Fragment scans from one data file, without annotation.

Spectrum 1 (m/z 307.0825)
65.040 [4]; 107.051 [8]; 109.031 [5]; 135.009 [2]; 151.040 [100]; 163.041 [2]; 257.082 [15]
